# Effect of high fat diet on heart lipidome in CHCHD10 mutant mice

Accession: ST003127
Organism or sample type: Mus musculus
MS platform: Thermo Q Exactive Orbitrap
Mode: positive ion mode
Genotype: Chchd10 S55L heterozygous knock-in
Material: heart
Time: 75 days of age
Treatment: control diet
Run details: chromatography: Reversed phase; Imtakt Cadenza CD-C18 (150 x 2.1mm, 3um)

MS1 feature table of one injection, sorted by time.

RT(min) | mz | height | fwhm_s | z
23.58 | 713.5494 | 1.9e6 | 8 | 1
23.58 | 603.4403 | 1.9e6 | 7 | 1
23.58 | 671.5023 | 1.7e6 | 7 | 1
23.58 | 645.4870 | 1.4e6 | 8 | 1
23.58 | 901.6455 | 1.3e6 | 8 | 1
23.58 | 399.2523 | 1.1e6 | 7 | 1
23.58 | 577.4248 | 1.1e6 | 8 | 1
23.58 | 455.3149 | 1.0e6 | 7 | 1
23.58 | 591.4405 | 8.8e5 | 8 | 1
23.58 | 523.3777 | 8.3e5 | 8 | -
23.58 | 727.5647 | 7.9e5 | 8 | -
23.58 | 728.5691 | 7.0e5 | 7 | -
23.58 | 509.3625 | 7.0e5 | 10 | 1
23.58 | 845.6804 | 6.2e5 | 6 | 1
23.58 | 575.4091 | 5.3e5 | 7 | 1
23.58 | 524.3813 | 5.3e5 | 5 | -
23.58 | 831.6633 | 5.1e5 | 7 | 1
23.58 | 906.7301 | 4.7e5 | 7 | -
23.58 | 807.6269 | 4.6e5 | 6 | 1
23.58 | 507.3464 | 4.3e5 | 7 | 1
23.58 | 373.2367 | 4.3e5 | 7 | -
23.58 | 613.5695 | 4.1e5 | 5 | -
23.58 | 985.8378 | 4.1e5 | 8 | -
23.58 | 331.1899 | 3.9e5 | 7 | -
23.58 | 327.3040 | 3.8e5 | 8 | -
23.58 | 736.0605 | 3.6e5 | 56 | -
23.58 | 668.6196 | 3.6e5 | 5 | -
23.58 | 481.3309 | 3.6e5 | 6 | -
23.58 | 387.2524 | 3.3e5 | 6 | -
23.58 | 797.6623 | 3.1e5 | 10 | -
23.58 | 549.3932 | 3.1e5 | 6 | -
23.58 | 570.4570 | 2.9e5 | 26 | -
23.58 | 563.4089 | 2.8e5 | 10 | -
23.58 | 463.4292 | 2.8e5 | 6 | -
23.58 | 631.4709 | 2.7e5 | 6 | -
23.58 | 495.3463 | 2.5e5 | 6 | -
23.58 | 725.5496 | 2.4e5 | 6 | -
23.58 | 852.7643 | 2.2e5 | 7 | -
23.60 | 1036.8652 | 7.2e5 | 12 | 1
23.60 | 685.5180 | 3.3e5 | 8 | -
23.60 | 874.9309 | 2.9e5 | 6 | 1
23.60 | 547.4715 | 2.9e5 | 14 | -
23.60 | 699.5339 | 2.6e5 | 7 | -
23.60 | 949.7242 | 2.0e5 | 13 | -
23.62 | 865.5525 | 2.5e6 | 8 | 1
23.62 | 830.7939 | 6.0e5 | 7 | 1
23.62 | 606.5531 | 5.8e5 | 34 | -
23.62 | 409.3823 | 3.8e5 | 16 | -
23.62 | 667.6169 | 3.8e5 | 8 | -
23.62 | 900.8000 | 2.7e5 | 20 | -
23.64 | 550.5916 | 2.0e6 | 7 | 1
23.64 | 804.7794 | 5.7e5 | 8 | 1
23.64 | 660.9517 | 4.7e5 | 58 | -
23.64 | 850.6957 | 3.7e5 | 10 | -
23.64 | 529.4396 | 3.7e5 | 56 | -
23.64 | 684.2020 | 2.3e5 | 40 | -
23.66 | 884.7577 | 9.8e5 | 12 | 1
23.66 | 823.6785 | 5.8e5 | 11 | 1
23.66 | 1024.8665 | 4.0e5 | 12 | -
23.66 | 929.8347 | 4.0e5 | 8 | -
23.66 | 766.7629 | 3.0e5 | 8 | -
23.66 | 946.9879 | 2.3e5 | 8 | 1
23.66 | 476.3214 | 2.0e5 | 13 | -
23.68 | 901.7245 | 1.4e6 | 17 | 1
23.68 | 1022.8114 | 5.9e5 | 11 | 1
23.68 | 726.6959 | 3.3e5 | 10 | 1
23.68 | 900.7110 | 2.7e5 | 7 | -
23.70 | 996.7985 | 1.9e6 | 21 | 1
23.70 | 875.7085 | 9.4e5 | 15 | 1
23.70 | 980.8622 | 7.3e5 | 18 | 1
23.70 | 849.6937 | 5.7e5 | 12 | -
23.70 | 663.9480 | 5.3e5 | 64 | -
23.70 | 900.7761 | 5.2e5 | 11 | -
23.70 | 914.8156 | 4.4e5 | 11 | -
23.70 | 917.6991 | 3.6e5 | 15 | 1
23.70 | 899.7094 | 2.8e5 | 10 | -
23.70 | 926.8118 | 2.6e5 | 8 | -
23.72 | 754.6908 | 2.9e6 | 16 | 1
23.72 | 925.7237 | 9.6e5 | 10 | 1
23.72 | 951.7399 | 7.9e5 | 10 | 1
23.72 | 938.8166 | 5.4e5 | 16 | -
23.72 | 1005.8679 | 3.9e5 | 8 | -
23.72 | 1030.8792 | 3.6e5 | 11 | 1
23.72 | 1016.8617 | 3.0e5 | 8 | 1
23.72 | 891.6831 | 2.5e5 | 11 | -
23.74 | 1004.8628 | 3.5e5 | 11 | -
23.74 | 991.8503 | 3.0e5 | 10 | -
23.74 | 785.6614 | 3.0e5 | 12 | 1
23.74 | 988.8317 | 3.0e5 | 11 | 1
23.74 | 963.8182 | 2.9e5 | 10 | -
23.74 | 941.6986 | 2.8e5 | 7 | 1
23.74 | 967.7142 | 2.5e5 | 8 | 1
23.74 | 722.7368 | 2.4e5 | 10 | -
23.76 | 426.4662 | 1.3e6 | 8 | 1
23.80 | 806.7221 | 4.5e6 | 13 | 1
23.80 | 832.7377 | 2.1e6 | 15 | 1
23.80 | 858.7535 | 1.5e6 | 11 | 1
23.80 | 1038.8808 | 3.5e5 | 12 | 1
23.82 | 998.8141 | 3.3e6 | 16 | 1
23.82 | 884.7700 | 1.3e6 | 12 | 1
23.82 | 977.7551 | 3.4e5 | 16 | 1
23.82 | 706.6485 | 3.2e5 | 13 | 1
23.82 | 920.8224 | 3.2e5 | 8 | 1
23.82 | 780.7783 | 3.0e5 | 11 | 1
23.82 | 916.9765 | 2.9e5 | 6 | 1
23.84 | 784.5837 | 8.3e5 | 5 | 1
23.84 | 934.7848 | 6.3e5 | 8 | 1
23.84 | 908.7708 | 5.7e5 | 8 | 1
23.84 | 736.7534 | 4.5e5 | 6 | 1
23.84 | 808.5833 | 3.7e5 | 4 | -
23.84 | 894.8096 | 3.2e5 | 6 | -
23.84 | 739.0546 | 2.7e5 | 18 | -
23.84 | 495.4401 | 2.7e5 | 27 | -
23.84 | 339.3447 | 2.5e5 | 11 | -
23.84 | 745.5571 | 2.3e5 | 5 | -
23.84 | 774.5426 | 2.1e5 | 7 | -
23.84 | 766.5341 | 2.1e5 | 12 | -
23.86 | 876.7971 | 6.2e5 | 6 | -
23.86 | 989.0342 | 2.3e5 | 11 | 1
23.86 | 676.0032 | 2.0e5 | 43 | -
23.86 | 910.8566 | 2.0e5 | 7 | -
23.88 | 825.6922 | 2.3e6 | 11 | 1
23.88 | 878.8145 | 9.8e5 | 17 | 1
23.88 | 799.6769 | 9.0e5 | 11 | 1
23.88 | 1024.8293 | 7.0e5 | 14 | 1
23.88 | 838.7830 | 4.6e5 | 28 | -
23.88 | 832.8107 | 4.3e5 | 10 | 1
23.88 | 392.2871 | 3.3e5 | 44 | -
23.88 | 773.6618 | 3.1e5 | 13 | -
23.88 | 960.7990 | 3.1e5 | 8 | 1
23.88 | 526.2922 | 3.0e5 | 8 | -
23.88 | 389.3449 | 2.8e5 | 8 | -
23.88 | 694.0139 | 2.2e5 | 15 | -
23.90 | 851.7083 | 4.0e6 | 11 | 1
23.90 | 930.8460 | 2.8e6 | 11 | 1
23.90 | 916.8308 | 1.8e6 | 11 | 1
23.90 | 904.8295 | 1.5e6 | 12 | 1
23.90 | 890.8156 | 1.2e6 | 11 | 1
23.90 | 549.4874 | 9.7e5 | 12 | 1
23.90 | 547.4717 | 5.5e5 | 12 | 1
23.90 | 858.8253 | 4.8e5 | 8 | 1
23.90 | 521.4560 | 3.6e5 | 11 | -
23.90 | 841.6666 | 3.4e5 | 13 | -
23.90 | 697.0079 | 2.4e5 | 13 | -
23.92 | 968.8625 | 2.8e6 | 10 | 1
23.92 | 940.8325 | 2.1e6 | 13 | 1
23.92 | 888.7979 | 1.3e6 | 18 | 1
23.92 | 893.6981 | 1.3e6 | 11 | 1
23.92 | 893.5825 | 1.0e6 | 10 | 1
23.92 | 867.6813 | 7.8e5 | 11 | 1
23.92 | 573.4872 | 7.7e5 | 11 | -
23.92 | 852.7979 | 5.5e5 | 19 | 1
23.92 | 664.9451 | 4.6e5 | 59 | -
23.92 | 1043.8300 | 3.1e5 | 7 | -
23.92 | 884.8408 | 2.7e5 | 10 | -
23.94 | 956.8618 | 4.0e6 | 11 | 1
23.94 | 768.6643 | 3.7e6 | 8 | 1
23.94 | 942.8459 | 2.8e6 | 11 | 1
23.94 | 914.8164 | 1.9e6 | 12 | 1
23.94 | 919.7138 | 1.5e6 | 11 | 1
23.94 | 855.7423 | 8.8e5 | 10 | 1
23.94 | 955.8489 | 8.4e5 | 10 | -
23.94 | 881.7584 | 7.9e5 | 7 | 1
23.94 | 910.7847 | 7.7e5 | 22 | 1
23.94 | 1068.8415 | 4.4e5 | 8 | 1
23.94 | 846.6857 | 3.6e5 | 5 | -
23.94 | 839.7877 | 2.9e5 | 23 | -
23.94 | 373.3211 | 2.8e5 | 12 | -
23.96 | 982.8772 | 3.7e6 | 10 | 1
23.96 | 1032.8925 | 7.4e5 | 11 | 1
23.96 | 979.7703 | 4.4e5 | 17 | 1
23.96 | 1006.7011 | 2.6e5 | 11 | -
23.96 | 533.4140 | 2.5e5 | 7 | -
23.98 | 953.7543 | 1.6e6 | 11 | 1
23.98 | 928.8314 | 1.4e6 | 11 | -
23.98 | 784.7280 | 1.0e6 | 14 | 1
23.98 | 578.6224 | 8.3e5 | 8 | 1
23.98 | 943.7144 | 6.6e5 | 11 | 1
23.98 | 866.7336 | 3.4e5 | 13 | -
23.98 | 988.7151 | 3.4e5 | 12 | -
23.98 | 985.8860 | 2.7e5 | 6 | -
24.00 | 927.7390 | 2.3e6 | 11 | 1
24.00 | 993.8644 | 7.1e5 | 11 | -
24.00 | 962.7008 | 4.4e5 | 10 | -
24.00 | 1042.8270 | 3.0e5 | 11 | -
24.02 | 1006.8780 | 1.2e6 | 11 | 1
24.02 | 902.7283 | 7.1e5 | 10 | -
24.02 | 964.8300 | 6.9e5 | 10 | 1
24.02 | 990.8464 | 5.6e5 | 7 | 1
24.02 | 1018.8793 | 4.5e5 | 11 | 1
24.02 | 969.7299 | 4.4e5 | 13 | 1
24.02 | 607.5652 | 2.7e5 | 7 | -
24.02 | 509.4561 | 2.4e5 | 23 | -
24.02 | 339.3447 | 2.0e5 | 7 | -
24.04 | 815.7815 | 1.0e6 | 8 | 1
24.04 | 409.3822 | 5.5e5 | 8 | 1
24.06 | 992.8615 | 8.1e5 | 12 | -
24.06 | 759.5718 | 5.6e5 | 5 | -
24.06 | 784.5832 | 5.5e5 | 11 | 1
24.06 | 661.9510 | 5.2e5 | 62 | -
24.06 | 813.6921 | 5.2e5 | 10 | -
24.06 | 1020.8934 | 5.1e5 | 8 | -
24.06 | 787.6759 | 4.7e5 | 10 | 1
24.06 | 734.5677 | 4.2e5 | 5 | 2
24.06 | 839.7077 | 4.1e5 | 8 | 1
24.06 | 738.0574 | 3.8e5 | 61 | -
24.06 | 835.6035 | 3.5e5 | 6 | 1
24.06 | 526.4310 | 3.4e5 | 51 | -
24.06 | 878.7630 | 2.1e5 | 7 | -
24.08 | 929.7537 | 3.4e6 | 11 | 1
24.08 | 955.7681 | 1.5e6 | 12 | 1
24.08 | 1008.8918 | 1.5e6 | 12 | 1
24.08 | 994.8761 | 1.1e6 | 14 | 1
24.08 | 966.8462 | 9.7e5 | 12 | 1
24.08 | 945.7291 | 8.8e5 | 10 | 1
24.08 | 1026.8446 | 7.3e5 | 18 | 1
24.08 | 971.7411 | 4.2e5 | 10 | -
24.08 | 891.7407 | 3.6e5 | 5 | -
24.08 | 865.7278 | 3.2e5 | 6 | -
24.08 | 537.4872 | 2.8e5 | 16 | -
24.08 | 766.5797 | 2.2e5 | 6 | -
24.08 | 678.0000 | 2.1e5 | 5 | -
24.08 | 776.5570 | 2.0e5 | 7 | -
24.10 | 1034.9064 | 6.7e5 | 13 | 1
24.10 | 959.0234 | 2.5e5 | 5 | -
24.10 | 758.2196 | 2.3e5 | 6 | -
24.12 | 936.7996 | 9.5e5 | 16 | 1
24.12 | 931.7937 | 8.9e5 | 5 | -
24.12 | 904.7752 | 8.0e5 | 6 | -
24.12 | 981.7838 | 4.2e5 | 6 | -
24.12 | 1092.8932 | 3.8e5 | 5 | -
24.14 | 1000.8290 | 3.2e6 | 20 | 1
24.14 | 912.7995 | 1.9e6 | 19 | 1
24.14 | 801.6913 | 5.4e5 | 16 | -
24.14 | 963.8170 | 4.3e5 | 10 | -
24.14 | 708.6640 | 4.2e5 | 20 | 1
24.16 | 885.8590 | 2.8e6 | 10 | 1
24.16 | 857.8289 | 2.6e6 | 11 | 1
24.16 | 850.7284 | 2.4e6 | 8 | 1
24.16 | 569.5402 | 1.2e6 | 10 | -
24.16 | 855.8111 | 1.0e6 | 8 | -
24.16 | 813.7698 | 6.4e5 | 11 | -
24.18 | 523.4715 | 3.9e6 | 10 | 1
24.18 | 856.8085 | 3.0e6 | 10 | -
24.18 | 912.8817 | 1.1e6 | 10 | -
24.18 | 870.8260 | 1.0e6 | 10 | -
24.18 | 860.8406 | 6.6e5 | 10 | 1
24.20 | 549.4872 | 2.1e6 | 11 | 1
24.20 | 883.7729 | 1.3e6 | 7 | 1
24.20 | 827.7852 | 1.0e6 | 8 | -
24.20 | 857.7577 | 8.2e5 | 8 | -
24.20 | 921.6127 | 4.1e5 | 7 | -
24.22 | 918.8458 | 4.4e6 | 10 | 1
24.22 | 577.5187 | 4.1e6 | 11 | 1
24.22 | 930.8464 | 3.3e6 | 8 | 1
24.22 | 942.8480 | 3.0e6 | 14 | 1
24.22 | 956.8631 | 2.7e6 | 10 | 1
24.22 | 892.8298 | 1.8e6 | 11 | 1
24.22 | 906.8453 | 1.6e6 | 12 | 1
24.22 | 827.7081 | 1.6e6 | 12 | 1
24.22 | 833.7456 | 1.1e6 | 11 | -
24.22 | 938.8143 | 1.1e6 | 18 | -
24.22 | 829.9016 | 1.0e6 | 6 | -
24.22 | 610.1831 | 3.3e5 | 7 | -
24.24 | 916.8304 | 3.2e6 | 16 | 1
24.24 | 1002.8447 | 2.9e6 | 22 | 1
24.24 | 921.7288 | 2.6e6 | 12 | 1
24.24 | 895.7138 | 2.6e6 | 12 | 1
24.24 | 891.8172 | 1.6e6 | 14 | -
24.24 | 869.6992 | 1.2e6 | 10 | 1
24.24 | 858.7610 | 1.2e6 | 8 | -
24.24 | 1012.8637 | 7.4e5 | 5 | -
24.24 | 880.7749 | 7.1e5 | 10 | 1
24.24 | 1038.8783 | 3.7e5 | 16 | 1
24.26 | 932.8055 | 1.9e6 | 18 | 1
24.26 | 880.8311 | 8.7e5 | 17 | 1
24.26 | 552.5060 | 5.2e5 | 4 | -
24.28 | 939.8167 | 7.8e5 | 19 | -
24.28 | 796.6323 | 4.9e5 | 5 | -
24.30 | 981.7861 | 5.3e5 | 7 | -
24.30 | 625.5180 | 4.6e5 | 6 | -
24.30 | 965.7198 | 4.2e5 | 6 | -
24.30 | 1070.8564 | 4.0e5 | 6 | -
24.32 | 606.6540 | 2.0e6 | 7 | 1
24.32 | 932.7701 | 1.6e6 | 12 | -
24.32 | 1010.9089 | 1.4e6 | 16 | 1
24.32 | 1028.8604 | 9.5e5 | 16 | 1
24.32 | 994.8777 | 5.3e5 | 10 | 1
24.32 | 468.5136 | 5.2e5 | 6 | -
24.32 | 1034.9110 | 5.1e5 | 7 | 1
24.32 | 634.5393 | 3.9e5 | 6 | -
24.32 | 806.7223 | 3.8e5 | 11 | -
24.32 | 769.5554 | 3.7e5 | 4 | -
24.32 | 992.8601 | 3.7e5 | 7 | 1
24.32 | 751.5607 | 3.4e5 | 7 | -
24.32 | 985.8433 | 3.3e5 | 8 | 1
24.32 | 1020.8918 | 3.3e5 | 7 | 1
24.32 | 759.5711 | 2.9e5 | 4 | -
24.32 | 812.6143 | 2.1e5 | 12 | -
24.34 | 958.8237 | 9.6e5 | 13 | 1
24.34 | 996.8935 | 9.0e5 | 13 | 1
24.34 | 956.7708 | 5.6e5 | 8 | -
24.34 | 973.7596 | 4.8e5 | 10 | -
24.34 | 638.5708 | 2.0e5 | 8 | -
24.36 | 882.7903 | 9.1e5 | 7 | -
24.36 | 1036.9231 | 7.6e5 | 12 | 1
24.36 | 947.7447 | 7.2e5 | 13 | 1
24.36 | 856.7733 | 6.1e5 | 8 | -
24.36 | 815.7077 | 5.0e5 | 8 | -
24.36 | 1009.8984 | 3.6e5 | 7 | -
24.36 | 454.4975 | 3.1e5 | 7 | -
24.36 | 990.7336 | 3.1e5 | 11 | -
24.36 | 920.7696 | 3.0e5 | 8 | -
24.36 | 618.5123 | 3.0e5 | 11 | -
24.36 | 769.7102 | 2.5e5 | 10 | -
24.36 | 501.4076 | 2.3e5 | 8 | -
24.38 | 957.7849 | 1.6e6 | 11 | 1
24.38 | 893.7552 | 6.5e5 | 10 | 1
24.38 | 867.7405 | 5.9e5 | 7 | 1
24.38 | 841.7249 | 4.9e5 | 7 | 1
24.38 | 736.0611 | 3.2e5 | 11 | -
24.38 | 515.4240 | 2.7e5 | 8 | -
24.38 | 529.4394 | 2.5e5 | 10 | -
24.38 | 919.7711 | 2.3e5 | 6 | -
24.38 | 744.5528 | 2.1e5 | 7 | -
24.40 | 931.7707 | 2.8e6 | 17 | -
24.40 | 1023.9135 | 3.5e5 | 7 | -
24.40 | 664.9459 | 3.2e5 | 7 | -
24.40 | 815.6724 | 3.0e5 | 8 | -
24.40 | 649.5180 | 2.8e5 | 8 | -
24.40 | 1016.7469 | 2.3e5 | 7 | -
24.40 | 864.6949 | 2.1e5 | 6 | -
24.42 | 906.7896 | 3.5e6 | 10 | -
24.42 | 974.7638 | 3.5e5 | 5 | -
24.42 | 911.7447 | 3.3e5 | 7 | -
24.42 | 983.8009 | 3.1e5 | 8 | -
24.42 | 550.6279 | 2.9e5 | 28 | -
24.42 | 834.5982 | 2.8e5 | 10 | -
24.42 | 610.1837 | 2.4e5 | 6 | -
24.44 | 688.6020 | 1.3e6 | 7 | 1
24.44 | 940.8301 | 1.1e6 | 19 | -
24.44 | 880.7750 | 1.1e6 | 8 | -
24.44 | 833.7776 | 4.6e5 | 7 | -
24.44 | 837.7313 | 3.2e5 | 8 | -
24.46 | 806.7581 | 5.7e5 | 11 | 1
24.46 | 629.5493 | 3.2e5 | 12 | -
24.46 | 570.4568 | 2.9e5 | 12 | -
24.48 | 944.8623 | 3.3e6 | 14 | 1
24.48 | 923.7450 | 2.9e6 | 13 | -
24.48 | 372.3187 | 1.2e6 | 270 | -
24.48 | 925.7502 | 8.0e5 | 12 | -
24.48 | 992.7485 | 7.3e5 | 14 | -
24.48 | 961.8419 | 6.8e5 | 18 | -
24.48 | 1040.8947 | 5.0e5 | 11 | 1
24.48 | 1072.8729 | 4.3e5 | 14 | -
24.48 | 861.7724 | 4.1e5 | 11 | -
24.50 | 886.7946 | 1.0e6 | 8 | -
24.50 | 967.7347 | 5.5e5 | 13 | -
24.50 | 389.3448 | 3.1e5 | 8 | -
24.52 | 933.7862 | 2.3e6 | 17 | -
24.52 | 1046.8551 | 5.8e5 | 8 | -
24.54 | 918.8459 | 3.8e6 | 17 | 1
24.54 | 551.5025 | 3.1e6 | 11 | 1
24.54 | 897.7288 | 2.8e6 | 12 | 1
24.54 | 1004.8594 | 2.3e6 | 16 | 1
24.54 | 892.8272 | 2.3e6 | 18 | 1
24.54 | 924.7473 | 2.1e6 | 13 | -
24.54 | 967.8472 | 5.0e5 | 14 | -
24.54 | 482.4046 | 4.6e5 | 6 | -
24.54 | 993.7502 | 4.4e5 | 16 | -
24.56 | 920.8608 | 4.2e6 | 11 | 1
24.56 | 932.8620 | 2.7e6 | 12 | 1
24.56 | 894.8436 | 1.5e6 | 11 | 1
24.56 | 871.7155 | 1.3e6 | 11 | 1
24.56 | 1012.9246 | 1.2e6 | 13 | 1
24.56 | 998.9071 | 6.2e5 | 22 | 1
24.58 | 882.7909 | 3.9e6 | 10 | 1
24.58 | 829.7271 | 1.6e6 | 11 | 1
24.58 | 913.7601 | 1.2e6 | 11 | 1
24.58 | 850.7164 | 1.1e6 | 5 | -
24.58 | 575.5027 | 7.4e5 | 16 | -
24.58 | 939.7751 | 3.8e5 | 19 | 1
24.60 | 960.8363 | 8.1e5 | 22 | -
24.60 | 966.7332 | 7.3e5 | 14 | -
24.60 | 1030.8775 | 6.5e5 | 10 | 1
24.60 | 1121.9958 | 4.3e5 | 6 | -
24.60 | 697.5904 | 3.8e5 | 8 | -
24.60 | 536.1649 | 2.8e5 | 14 | -
24.62 | 676.9989 | 3.9e5 | 95 | -
24.62 | 1014.8786 | 3.7e5 | 16 | -
24.62 | 832.8079 | 2.7e5 | 16 | -
24.64 | 720.5755 | 4.0e5 | 8 | -
24.64 | 835.7553 | 3.6e5 | 27 | -
24.64 | 698.5945 | 3.0e5 | 5 | -
24.64 | 1006.7017 | 2.9e5 | 7 | -
24.64 | 897.7732 | 2.7e5 | 18 | -
24.64 | 795.6269 | 2.7e5 | 8 | -
24.64 | 815.6721 | 2.3e5 | 10 | -
24.64 | 576.5061 | 2.3e5 | 16 | -
24.64 | 796.6300 | 2.3e5 | 11 | -
